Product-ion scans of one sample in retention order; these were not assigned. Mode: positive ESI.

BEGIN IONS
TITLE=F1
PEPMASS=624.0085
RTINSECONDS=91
477.990 56
540.005 135
558.016 59
622.029 999
END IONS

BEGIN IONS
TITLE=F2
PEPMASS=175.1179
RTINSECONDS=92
98.975 79
116.985 44
119.061 118
131.060 304
132.068 999
133.074 134
142.950 43
145.077 108
158.081 59
159.091 94
END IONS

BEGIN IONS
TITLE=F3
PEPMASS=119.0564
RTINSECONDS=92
51.576 79
56.788 106
58.269 99
90.306 103
92.049 262
96.197 59
117.039 86
119.060 999
END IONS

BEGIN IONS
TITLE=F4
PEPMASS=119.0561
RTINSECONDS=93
62.998 394
92.050 999
93.054 579
98.973 592
102.043 579
END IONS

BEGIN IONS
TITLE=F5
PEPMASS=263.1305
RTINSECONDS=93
98.973 172
99.974 199
109.064 195
131.060 174
132.963 176
135.093 111
139.002 111
145.018 165
145.076 918
146.082 360
157.971 111
159.093 287
163.021 124
171.094 199
181.035 115
183.092 251
184.103 346
185.107 350
197.105 172
199.124 999
200.129 178
201.106 136
203.120 350
217.136 184
227.120 379
245.131 980
246.131 149
261.129 253
END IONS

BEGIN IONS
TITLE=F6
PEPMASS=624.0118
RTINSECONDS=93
475.993 50
477.991 50
540.004 139
558.017 57
622.029 999
END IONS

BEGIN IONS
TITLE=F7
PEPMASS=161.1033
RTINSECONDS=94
119.060 65
131.061 386
132.069 999
133.072 92
END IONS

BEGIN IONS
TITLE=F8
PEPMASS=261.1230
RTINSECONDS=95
98.975 999
107.044 161
115.027 164
116.990 161
119.060 528
128.931 158
131.060 158
139.039 164
145.075 301
156.962 158
158.972 182
158.995 340
159.084 173
161.109 605
162.106 158
163.029 206
169.079 203
169.990 170
171.099 158
173.113 221
180.981 248
199.061 179
199.120 158
203.116 167
205.039 164
227.115 212
235.072 176
245.128 206
END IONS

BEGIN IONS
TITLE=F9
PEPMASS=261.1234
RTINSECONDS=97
98.974 999
99.977 181
113.995 192
119.060 354
132.066 173
139.011 181
139.051 214
140.002 192
143.075 221
145.079 210
147.097 218
147.954 210
157.988 229
158.972 199
158.998 461
161.110 284
173.074 203
173.962 236
176.931 188
178.014 177
179.048 192
183.031 203
186.112 203
191.035 195
201.004 192
215.045 177
217.129 317
221.041 188
END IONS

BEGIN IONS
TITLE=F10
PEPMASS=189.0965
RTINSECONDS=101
76.028 56
98.977 55
99.009 66
108.994 52
109.064 91
112.987 59
117.029 74
119.058 77
123.087 59
130.063 129
131.003 52
131.059 255
132.068 145
133.076 86
137.055 50
138.969 51
141.974 61
142.038 58
143.060 64
145.074 106
156.069 52
158.080 60
159.092 999
160.096 242
167.977 53
170.084 55
172.113 66
187.123 60
END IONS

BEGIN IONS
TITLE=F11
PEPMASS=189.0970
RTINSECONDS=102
73.927 69
92.054 67
93.061 76
97.069 67
104.052 78
114.942 68
117.019 69
118.045 62
118.074 72
119.061 108
121.029 67
127.075 69
127.953 98
128.965 70
130.066 68
131.062 130
131.153 63
132.066 134
132.996 64
145.035 98
145.076 81
156.898 67
157.076 96
159.060 66
159.092 999
160.094 146
165.003 68
173.110 84
END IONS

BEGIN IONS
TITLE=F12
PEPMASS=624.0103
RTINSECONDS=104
477.986 56
540.007 120
622.029 999
END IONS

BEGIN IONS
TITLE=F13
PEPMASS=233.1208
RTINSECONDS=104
94.044 105
114.945 126
119.058 271
121.077 107
131.065 118
131.929 114
132.958 351
136.063 374
137.072 109
142.956 101
144.064 103
145.077 116
150.969 105
154.024 109
157.077 118
159.092 999
160.097 189
172.099 242
175.959 111
181.081 105
184.103 168
185.110 133
187.024 105
189.102 221
213.043 126
213.071 107
217.161 114
231.111 135
END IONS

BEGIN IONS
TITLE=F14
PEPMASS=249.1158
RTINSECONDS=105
75.031 50
123.012 57
130.937 48
131.062 72
132.069 48
133.074 133
144.070 51
144.086 50
145.075 425
146.081 101
149.108 259
150.111 104
155.075 49
155.851 49
158.098 52
159.096 48
164.985 61
168.180 51
169.076 124
173.109 79
185.114 98
186.109 70
203.118 999
204.123 172
211.123 75
218.082 60
231.113 81
247.142 54
END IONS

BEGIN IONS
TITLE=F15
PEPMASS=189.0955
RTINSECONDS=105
92.049 80
102.880 73
102.905 58
106.076 60
109.079 69
112.130 67
118.065 59
120.083 70
129.974 56
130.071 149
131.060 312
132.066 212
132.958 59
142.956 66
144.069 66
145.036 101
145.052 73
145.085 59
146.085 82
147.097 74
151.042 115
157.077 76
158.013 74
159.092 999
160.090 86
168.983 60
171.089 58
173.110 87
END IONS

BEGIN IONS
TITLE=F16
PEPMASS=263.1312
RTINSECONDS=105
47.914 130
98.975 139
119.061 460
119.081 219
131.053 119
138.835 117
145.079 999
146.085 265
158.997 115
161.052 133
163.021 199
171.092 153
173.074 305
176.001 150
178.073 128
183.093 192
193.938 124
199.121 382
201.139 137
202.150 115
202.935 115
203.121 294
209.103 130
212.101 130
225.970 115
227.117 648
245.127 318
246.140 115
END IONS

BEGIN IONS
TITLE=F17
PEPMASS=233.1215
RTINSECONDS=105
97.063 149
116.924 95
131.948 118
132.959 159
136.062 263
137.065 88
139.004 103
142.104 86
142.952 138
145.076 224
146.085 223
148.037 98
148.970 108
158.809 100
158.942 149
159.092 999
160.099 452
162.051 88
168.067 91
171.095 138
183.087 89
185.106 145
186.111 122
187.119 309
189.107 245
197.068 89
197.122 89
215.119 257
END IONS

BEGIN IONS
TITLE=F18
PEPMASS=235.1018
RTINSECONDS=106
98.976 104
99.976 119
114.946 99
116.984 156
119.057 142
131.948 110
132.958 269
133.069 75
133.959 91
136.046 69
136.064 94
142.952 91
145.076 317
146.079 104
156.067 67
159.009 69
159.092 999
160.100 826
161.104 200
172.101 78
184.104 73
189.102 267
189.125 73
191.971 79
209.991 70
215.117 93
216.131 78
235.104 259
END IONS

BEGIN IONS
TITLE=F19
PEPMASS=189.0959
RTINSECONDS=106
45.905 64
87.059 49
102.043 49
102.999 64
104.049 50
112.989 54
114.947 51
117.056 56
119.059 70
121.070 56
123.081 52
124.992 45
130.051 47
131.062 210
132.071 157
133.075 88
138.028 46
142.954 47
144.968 44
145.077 83
146.086 83
154.016 44
157.025 53
159.093 999
160.095 137
161.004 63
164.021 45
171.094 95
END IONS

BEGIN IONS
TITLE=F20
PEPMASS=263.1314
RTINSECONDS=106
70.885 161
98.976 278
119.059 999
120.956 147
120.980 153
135.114 139
145.011 439
145.077 633
146.082 547
159.092 147
163.019 247
169.102 161
171.925 144
173.071 139
183.092 261
184.095 139
185.050 222
185.108 328
197.109 197
199.124 336
203.115 644
208.959 225
227.121 594
228.125 219
245.130 444
256.915 144
261.120 214
263.133 283
END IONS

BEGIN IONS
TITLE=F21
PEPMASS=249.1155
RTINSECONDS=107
98.088 102
102.027 110
107.055 114
129.040 118
130.067 102
130.996 161
132.087 102
132.959 234
133.075 114
136.972 108
143.040 106
145.076 638
146.082 159
149.030 100
149.106 118
149.902 104
155.059 104
166.942 116
167.916 151
170.093 118
171.093 100
185.105 149
203.118 999
227.944 118
229.130 104
230.135 102
233.107 128
243.094 114
END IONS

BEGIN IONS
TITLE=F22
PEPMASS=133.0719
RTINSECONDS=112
49.988 25
52.989 56
59.971 31
80.029 44
89.117 39
91.044 31
92.047 182
93.049 77
106.061 41
107.906 31
117.052 44
118.051 144
118.935 23
118.970 24
119.052 31
121.966 31
131.060 184
131.094 28
133.076 999
END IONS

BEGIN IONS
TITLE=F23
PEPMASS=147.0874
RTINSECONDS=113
119.060 184
131.061 532
132.068 999
133.072 80
END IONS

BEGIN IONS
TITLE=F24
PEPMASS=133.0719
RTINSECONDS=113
86.013 83
92.050 249
93.054 70
107.053 73
118.052 145
131.063 142
133.076 999
END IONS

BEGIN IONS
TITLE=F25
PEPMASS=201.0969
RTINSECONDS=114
94.881 91
98.975 999
102.965 97
107.051 109
116.948 91
118.050 103
119.058 142
120.074 101
121.065 160
123.129 103
126.970 123
131.060 121
132.067 127
133.076 239
136.960 113
138.951 89
145.077 160
146.033 119
152.974 89
157.057 109
157.975 107
158.078 93
159.072 93
159.097 93
163.042 95
183.093 91
193.990 103
194.990 91
END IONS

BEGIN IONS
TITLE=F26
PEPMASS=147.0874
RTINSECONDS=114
119.061 108
131.060 491
132.068 999
133.072 89
END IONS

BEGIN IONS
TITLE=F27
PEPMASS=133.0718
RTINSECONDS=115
56.930 217
92.048 999
93.057 139
94.885 116
106.063 171
118.052 254
118.056 203
119.057 208
126.972 190
131.058 421
END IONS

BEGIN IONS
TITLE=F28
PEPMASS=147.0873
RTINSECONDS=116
119.060 92
131.061 425
132.068 999
133.071 71
END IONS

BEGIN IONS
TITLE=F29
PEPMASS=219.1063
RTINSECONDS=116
98.976 261
99.978 86
116.985 67
119.060 112
130.042 61
131.060 250
132.041 69
132.068 178
132.100 70
133.075 260
142.052 58
145.076 130
146.073 60
147.092 63
156.067 60
157.075 151
158.084 144
159.087 77
160.059 61
172.100 64
173.073 60
173.108 999
174.113 58
183.034 66
183.091 74
201.102 621
202.113 97
217.130 74
END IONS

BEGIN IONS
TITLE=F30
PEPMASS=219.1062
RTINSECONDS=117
84.097 143
98.976 332
100.973 225
117.009 165
119.058 263
130.040 230
131.061 346
132.070 571
132.966 148
133.076 505
139.011 206
144.073 151
145.076 436
147.092 258
156.079 137
157.072 241
158.084 214
159.065 156
159.092 343
169.081 137
172.097 184
173.107 999
174.114 376
183.091 143
190.096 137
199.127 143
201.105 343
214.104 165
END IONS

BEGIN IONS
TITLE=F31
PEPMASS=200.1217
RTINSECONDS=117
92.062 309
96.084 301
98.975 999
111.048 187
116.971 339
116.987 358
119.056 335
128.963 194
130.939 221
131.065 187
133.077 221
142.003 187
145.019 263
145.075 389
152.106 194
153.112 187
153.962 225
154.115 214
155.980 198
158.080 202
158.889 248
158.968 198
167.071 206
171.094 267
173.110 419
176.983 248
185.110 511
198.170 191
END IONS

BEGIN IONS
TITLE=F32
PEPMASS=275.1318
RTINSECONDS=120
92.055 149
99.076 132
119.059 215
131.947 355
132.957 999
133.076 453
134.082 152
141.959 135
146.976 132
147.068 130
149.103 130
149.961 326
151.970 147
152.974 140
158.937 164
171.093 169
173.963 571
182.983 135
183.097 252
189.168 130
191.975 407
209.990 147
211.120 149
212.141 142
214.054 140
231.080 235
235.963 147
259.149 289
END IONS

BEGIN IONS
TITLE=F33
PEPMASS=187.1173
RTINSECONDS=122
62.004 99
92.049 222
94.013 116
96.113 110
98.973 114
101.023 101
102.995 195
104.041 96
117.959 107
118.054 105
121.004 240
125.961 99
129.958 110
131.059 361
132.069 500
133.073 235
139.074 123
143.042 155
145.008 119
145.075 190
154.014 101
157.978 137
159.093 999
160.097 107
163.017 114
164.018 125
167.037 119
178.917 103
END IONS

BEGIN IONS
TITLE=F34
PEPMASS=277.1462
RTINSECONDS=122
47.912 213
98.974 999
108.072 228
109.065 213
114.949 407
127.998 213
132.957 573
133.079 399
134.082 228
136.930 221
140.011 221
140.115 236
149.023 306
150.980 306
158.998 248
166.981 232
173.103 213
173.960 596
174.143 352
174.968 232
177.005 360
191.974 267
197.088 248
216.895 252
217.099 275
241.138 345
259.109 263
259.139 426
END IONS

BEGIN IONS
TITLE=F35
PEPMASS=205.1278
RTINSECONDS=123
119.059 130
131.061 999
132.069 760
133.073 193
134.077 82
136.068 48
137.032 41
144.021 40
145.075 149
157.075 114
159.095 95
169.074 61
171.092 109
172.101 104
187.124 799
188.128 60
203.121 45
END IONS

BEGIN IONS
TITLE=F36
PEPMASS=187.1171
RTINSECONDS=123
52.951 116
102.017 118
102.998 387
104.048 111
109.073 118
111.894 98
119.061 105
123.081 125
125.092 101
126.992 107
131.063 544
132.065 374
133.075 269
134.080 111
135.875 103
145.011 280
145.049 105
145.073 127
146.086 120
147.078 103
153.083 127
157.017 125
159.093 999
160.096 208
171.021 98
172.102 127
183.043 98
187.120 186
END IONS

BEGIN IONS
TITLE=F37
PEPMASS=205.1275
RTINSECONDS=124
104.049 68
119.057 104
121.010 50
123.011 41
131.060 999
132.068 533
133.073 115
145.007 46
145.077 120
146.084 53
156.070 74
157.076 214
158.085 43
159.092 94
163.019 78
170.084 47
171.090 65
172.099 77
187.124 408
188.127 102
END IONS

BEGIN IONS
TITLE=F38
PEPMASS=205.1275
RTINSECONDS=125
90.032 53
102.995 51
104.050 84
110.070 57
120.999 62
123.089 61
130.065 105
131.060 999
132.068 439
133.074 110
145.007 89
145.077 150
146.011 73
156.070 477
157.076 455
158.082 135
159.092 128
161.092 54
169.073 63
171.088 91
172.097 52
173.113 68
174.096 53
185.074 156
187.123 548
188.128 165
203.071 52
205.128 78
END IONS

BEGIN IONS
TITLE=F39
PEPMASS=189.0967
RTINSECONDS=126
46.964 90
48.973 94
102.037 94
111.090 90
112.972 96
119.061 92
129.947 87
130.983 112
132.065 231
132.960 143
134.078 87
137.058 80
142.066 117
143.060 468
147.008 92
148.999 76
149.962 81
150.090 92
150.971 80
153.031 80
157.080 94
158.942 80
159.092 999
160.099 195
165.105 99
170.107 96
171.054 199
173.107 150
END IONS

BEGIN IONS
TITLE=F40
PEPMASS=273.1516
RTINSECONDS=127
99.083 168
100.989 91
105.068 91
111.078 91
114.946 206
131.067 92
132.958 472
133.076 999
134.080 151
142.951 240
145.076 405
146.064 94
152.063 91
158.940 92
160.082 94
161.107 138
173.960 255
184.104 87
185.035 89
191.973 131
201.047 99
202.148 102
207.072 94
213.136 89
255.151 134
256.976 87
257.128 146
271.146 87
END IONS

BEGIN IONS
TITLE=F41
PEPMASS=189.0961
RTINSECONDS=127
84.119 82
92.050 93
102.033 78
114.942 78
117.054 67
118.055 75
118.072 66
119.054 67
131.061 173
132.066 287
132.961 115
133.075 192
139.007 130
143.063 421
144.062 66
145.078 157
148.022 77
149.927 66
159.092 999
160.095 77
166.011 85
166.999 82
171.059 255
171.089 72
172.092 72
185.047 75
187.147 80
189.100 162
END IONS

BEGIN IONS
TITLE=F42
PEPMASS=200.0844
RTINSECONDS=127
64.060 122
76.936 82
92.051 98
96.961 70
98.974 642
116.987 155
119.057 88
120.980 80
122.942 83
128.054 78
129.051 87
130.067 77
131.015 82
131.060 130
133.079 160
138.112 75
140.959 73
144.953 83
145.074 105
147.087 82
152.036 93
155.060 85
156.068 547
157.010 77
157.077 999
159.093 113
167.040 72
185.073 265
END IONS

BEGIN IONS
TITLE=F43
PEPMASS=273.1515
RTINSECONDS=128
98.974 266
105.134 187
111.085 180
114.948 300
119.061 213
125.039 253
131.947 173
132.958 516
133.075 999
134.959 180
142.953 703
145.077 320
148.977 187
150.968 423
154.985 233
156.997 197
158.936 187
161.110 203
171.966 530
172.990 213
173.960 686
180.923 177
189.983 220
191.970 573
225.147 170
255.154 253
255.184 170
256.148 330
END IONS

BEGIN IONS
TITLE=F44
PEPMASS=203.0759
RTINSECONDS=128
70.885 81
98.972 103
103.956 65
106.059 64
109.104 67
118.043 71
119.058 155
129.076 78
130.044 73
130.065 164
131.059 218
132.068 170
133.074 150
142.049 72
143.018 64
145.076 111
146.081 72
155.060 109
156.070 570
157.076 999
158.078 138
159.089 101
162.986 65
172.097 87
174.108 100
185.070 297
186.079 97
187.123 236
END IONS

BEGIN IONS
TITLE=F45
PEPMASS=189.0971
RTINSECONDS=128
46.960 95
60.891 90
91.027 87
96.961 80
97.065 89
110.929 75
111.084 77
119.056 92
119.076 90
127.026 104
131.060 182
131.954 75
132.067 200
141.100 90
143.060 820
144.062 87
145.075 79
146.021 79
154.071 79
154.904 85
157.067 139
157.084 87
159.091 999
160.093 160
171.058 358
174.104 77
184.110 87
187.117 94
END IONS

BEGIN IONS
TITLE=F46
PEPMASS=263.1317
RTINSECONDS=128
98.974 280
102.965 217
108.066 116
119.062 241
131.065 239
133.070 184
145.076 284
145.098 172
146.083 237
147.093 163
148.989 104
150.969 116
151.079 104
158.874 110
159.094 541
163.018 110
164.072 112
173.035 116
178.081 114
185.134 114
186.997 133
196.034 114
198.982 172
199.126 135
204.081 114
217.134 999
218.135 319
219.141 116
END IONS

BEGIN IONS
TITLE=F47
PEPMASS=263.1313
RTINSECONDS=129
94.928 62
109.068 61
129.997 60
145.076 194
146.084 323
147.092 156
148.095 88
155.062 94
159.092 254
160.095 78
163.025 121
164.029 59
164.977 70
166.952 68
168.139 76
170.081 108
173.881 60
174.085 61
176.950 77
177.103 95
183.093 59
184.103 76
199.126 138
200.123 78
217.134 999
218.139 136
245.128 151
246.136 67
END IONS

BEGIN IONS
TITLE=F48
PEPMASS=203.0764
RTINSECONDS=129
78.884 123
92.043 136
94.056 112
104.046 112
119.072 125
119.091 134
130.065 202
131.061 249
132.067 211
133.076 249
137.990 128
143.060 156
145.078 174
146.066 110
147.061 134
151.042 123
156.067 275
157.077 999
158.076 156
159.084 299
161.095 119
163.019 128
168.932 108
172.115 112
174.107 108
183.008 117
185.074 326
185.112 128
END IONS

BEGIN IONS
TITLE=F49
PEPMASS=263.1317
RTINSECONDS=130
76.904 45
98.976 132
120.981 47
125.059 51
130.926 61
131.059 61
132.066 45
132.089 60
132.963 59
133.075 78
143.002 49
145.077 134
146.085 165
147.091 269
147.150 51
155.990 46
159.094 248
173.111 61
184.100 92
184.958 65
189.105 62
193.086 48
199.125 122
206.969 48
217.133 999
218.138 253
227.120 78
245.130 124
END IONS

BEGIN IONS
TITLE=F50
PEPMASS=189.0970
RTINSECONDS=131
94.065 75
98.029 81
112.987 59
113.002 63
119.058 166
122.013 63
123.081 70
128.045 67
131.040 59
131.059 176
132.067 80
132.970 69
133.077 148
141.061 71
142.964 71
143.059 176
143.080 66
145.077 354
146.085 121
149.026 66
154.059 78
159.092 999
160.094 266
170.956 77
171.054 169
171.098 81
172.063 62
173.061 77
END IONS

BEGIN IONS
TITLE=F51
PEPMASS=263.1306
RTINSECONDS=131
98.976 89
119.061 167
120.066 74
131.059 79
132.067 120
133.074 105
145.013 67
145.078 102
146.084 182
147.090 110
157.077 83
159.094 321
163.016 79
169.078 53
173.113 160
176.998 96
183.092 116
196.081 55
199.125 143
200.136 85
217.135 999
218.138 180
227.121 170
243.001 54
243.076 61
243.106 60
245.132 150
245.167 67
END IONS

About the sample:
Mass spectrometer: impact
Method: injection 10 uL
Extract: aerosol headspace collection
Material: sea spray aerosol
Title: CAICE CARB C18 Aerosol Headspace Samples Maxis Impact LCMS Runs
